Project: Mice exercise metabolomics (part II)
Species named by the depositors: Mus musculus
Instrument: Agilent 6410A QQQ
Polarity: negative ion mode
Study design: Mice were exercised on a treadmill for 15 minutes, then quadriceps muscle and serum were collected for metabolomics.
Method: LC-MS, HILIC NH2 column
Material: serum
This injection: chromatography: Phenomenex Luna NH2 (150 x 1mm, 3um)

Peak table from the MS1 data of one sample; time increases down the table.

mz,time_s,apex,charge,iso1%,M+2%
335.229,181,9.0e2,-,-,-
135.972,181,8.1e2,-,-,-
344.979,181,7.7e2,-,-,-
439.273,182,1.2e3,-,-,-
185.156,182,8.4e2,-,-,-
271.161,182,8.2e2,-,-,-
276.051,183,1.0e3,-,-,-
276.933,183,7.6e2,-,-,-
194.906,184,1.6e3,-,-,-
339.038,184,1.6e3,-,-,-
395.249,184,1.6e3,-,-,-
329.100,184,9.1e2,-,-,-
321.211,185,1.9e3,-,-,-
160.843,185,1.4e3,-,-,-
209.935,185,1.2e3,-,-,-
425.259,185,1.1e3,-,-,-
173.958,185,8.3e2,-,-,-
381.232,186,1.8e3,-,-,-
494.971,186,1.2e3,-,-,-
233.925,186,9.4e2,-,-,-
337.206,187,2.0e3,1,29,-
234.927,187,9.6e2,-,-,-
136.936,188,1.3e3,-,-,-
377.235,189,1.3e3,1,34,-
323.188,190,1.7e3,-,-,-
141.018,190,1.4e3,-,-,-
367.217,190,1.3e3,-,-,-
411.242,191,1.1e3,-,-,-
250.982,191,9.7e2,-,-,-
339.032,192,1.1e3,1,36,-
174.956,192,8.6e2,-,-,-
309.176,193,1.6e3,-,-,-
353.203,194,1.2e3,-,-,-
250.144,195,1.1e3,-,-,-
288.069,195,9.2e2,-,-,-
276.055,195,9.1e2,-,-,-
325.018,196,1.6e3,-,-,-
367.358,197,1.5e3,1,35,-
339.200,198,2.1e3,-,-,-
330.975,198,1.5e3,-,-,-
394.976,199,1.3e3,-,-,-
594.963,200,1.0e3,-,-,-
499.152,201,9.0e2,-,-,-
880.022,202,9.6e2,-,-,-
303.201,203,8.4e2,-,-,-
246.052,204,1.7e3,-,-,-
177.042,204,1.5e3,-,-,-
286.103,204,1.3e3,-,-,-
314.907,204,1.0e3,-,-,-
356.994,204,7.9e2,-,-,-
326.034,204,7.9e2,-,-,-
257.927,204,7.4e2,-,-,-
259.921,205,8.0e2,-,-,-
339.328,206,2.2e3,-,-,-
280.985,206,1.5e3,-,-,-
241.217,206,1.2e3,-,-,-
276.056,206,9.1e2,-,-,-
312.171,207,1.3e3,-,-,-
199.170,208,1.2e3,-,-,-
271.160,208,8.3e2,-,-,-
330.084,209,1.2e3,-,-,-
199.172,209,8.2e2,-,-,-
171.139,211,2.2e3,-,-,-
261.132,211,9.4e2,-,-,-
649.074,211,8.7e2,-,-,-
418.076,211,8.0e2,-,-,-
297.154,212,1.7e3,-,-,-
194.989,212,1.1e3,-,-,-
275.168,213,1.7e3,-,-,-
297.151,213,1.6e3,-,-,-
271.087,213,1.5e3,-,-,-
705.991,214,8.9e2,-,-,-
160.844,214,7.7e2,-,-,-
430.975,215,9.6e2,-,-,-
325.020,216,1.6e3,-,-,-
331.101,216,9.1e2,-,-,-
275.105,216,8.2e2,-,-,-
134.048,217,1.5e3,-,-,-
443.146,217,7.8e2,-,-,-
230.987,218,1.6e3,-,-,-
162.840,219,1.0e3,-,-,-
331.106,220,1.0e3,-,-,-
429.127,220,7.9e2,-,-,-
325.026,221,1.5e3,-,-,-
487.299,221,9.3e2,-,-,-
297.281,222,1.5e3,-,-,-
235.182,222,1.3e3,-,-,-
250.041,223,1.1e3,-,-,-
347.095,223,7.9e2,-,-,-
332.917,224,1.1e3,-,-,-
330.080,225,1.2e3,-,-,-
319.241,225,9.2e2,-,-,-
391.018,227,1.3e3,-,-,-
199.173,227,1.2e3,-,-,-
330.978,228,1.3e3,-,-,-
313.043,228,1.2e3,-,-,-
494.970,229,1.1e3,-,-,-
250.982,229,8.4e2,-,-,-
171.103,229,7.5e2,-,-,-
246.049,230,1.6e3,-,-,-
160.842,230,1.0e3,-,-,-
250.044,232,9.1e2,-,-,-
286.105,233,9.8e2,-,-,-
180.991,234,1.6e3,-,-,-
270.250,234,1.4e3,-,-,-
276.051,234,9.9e2,-,-,-
388.133,234,9.3e2,-,-,-
250.984,234,9.0e2,-,-,-
195.037,234,8.0e2,-,-,-
194.907,235,1.5e3,-,-,-
209.935,235,1.2e3,-,-,-
429.125,235,7.7e2,-,-,-
241.075,236,2.1e3,-,-,-
318.062,236,7.6e2,-,-,-
262.066,237,9.2e2,-,-,-
275.108,238,9.1e2,-,-,-
334.149,238,8.1e2,-,-,-
277.056,238,7.6e2,-,-,-
130.993,239,1.6e3,-,-,-
262.063,239,1.3e3,-,-,-
316.064,239,1.3e3,-,-,-
234.003,240,8.4e2,-,-,-
331.100,241,8.9e2,-,-,-
251.035,241,7.8e2,-,-,-
326.030,242,1.2e3,-,-,-
332.920,242,1.0e3,-,-,-
195.034,244,8.0e2,-,-,-
194.988,245,9.3e2,-,-,-
271.086,246,1.4e3,-,-,-
250.040,246,1.2e3,-,-,-
293.180,246,1.0e3,-,-,-
271.154,246,7.9e2,-,-,-
356.996,246,7.6e2,-,-,-
336.899,247,1.3e3,-,-,-
253.218,248,1.3e3,-,-,-
394.975,248,8.2e2,-,-,-
314.904,248,8.0e2,-,-,-
233.925,248,8.0e2,-,-,-
246.051,249,1.1e3,-,-,-
276.057,249,9.8e2,-,-,-
211.065,251,1.2e3,-,-,-
297.245,252,1.1e3,-,-,-
341.032,253,8.4e2,-,-,-
325.020,254,1.9e3,-,-,-
286.102,255,9.9e2,-,-,-
288.071,255,8.7e2,-,-,-
347.095,255,8.1e2,-,-,-
288.909,256,1.5e3,-,-,-
262.066,256,9.3e2,-,-,-
261.135,258,9.1e2,-,-,-
250.042,259,1.3e3,-,-,-
329.094,261,1.3e3,-,-,-
649.075,262,9.9e2,1,31,-
331.918,263,8.2e2,-,-,-
250.982,263,8.1e2,-,-,-
347.094,263,7.5e2,-,-,-
228.206,264,1.8e3,-,-,-
230.987,264,1.7e3,-,-,-
386.820,264,7.5e2,-,-,-
177.040,265,1.4e3,-,-,-
136.936,265,1.0e3,-,-,-
261.130,265,9.5e2,-,-,-
341.039,265,7.9e2,-,-,-
444.982,265,7.6e2,-,-,-
262.062,266,1.1e3,-,-,-
271.157,267,9.1e2,-,-,-
430.974,270,8.8e2,-,-,-
194.905,271,1.3e3,-,-,-
265.152,272,8.0e2,-,-,-
334.149,273,7.6e2,-,-,-
301.220,274,2.2e3,-,-,-
394.975,274,9.1e2,-,-,-
250.984,274,8.8e2,-,-,-
430.980,274,8.1e2,-,-,-
271.087,275,1.4e3,-,-,-
276.052,276,1.1e3,-,-,-
265.147,276,9.1e2,-,-,-
245.046,277,1.4e3,-,-,-
288.068,277,1.1e3,-,-,-
347.090,277,9.8e2,-,-,-
253.014,277,7.5e2,-,-,-
388.132,278,9.0e2,-,-,-
261.131,280,8.2e2,-,-,-
339.038,281,1.5e3,-,-,-
177.043,281,1.4e3,-,-,-
330.082,281,1.2e3,-,-,-
129.093,281,1.2e3,-,-,-
284.271,281,1.1e3,-,-,-
225.081,283,1.1e3,-,-,-
265.151,283,8.0e2,-,-,-
170.834,283,7.6e2,-,-,-
345.090,284,2.0e3,-,-,-
209.068,284,1.5e3,-,-,-
327.023,285,9.2e2,-,-,-
194.989,285,8.1e2,-,-,-
209.936,286,1.4e3,-,-,-
344.983,287,8.7e2,-,-,-
250.043,288,1.5e3,-,-,-
341.036,288,9.1e2,-,-,-
276.935,288,8.8e2,-,-,-
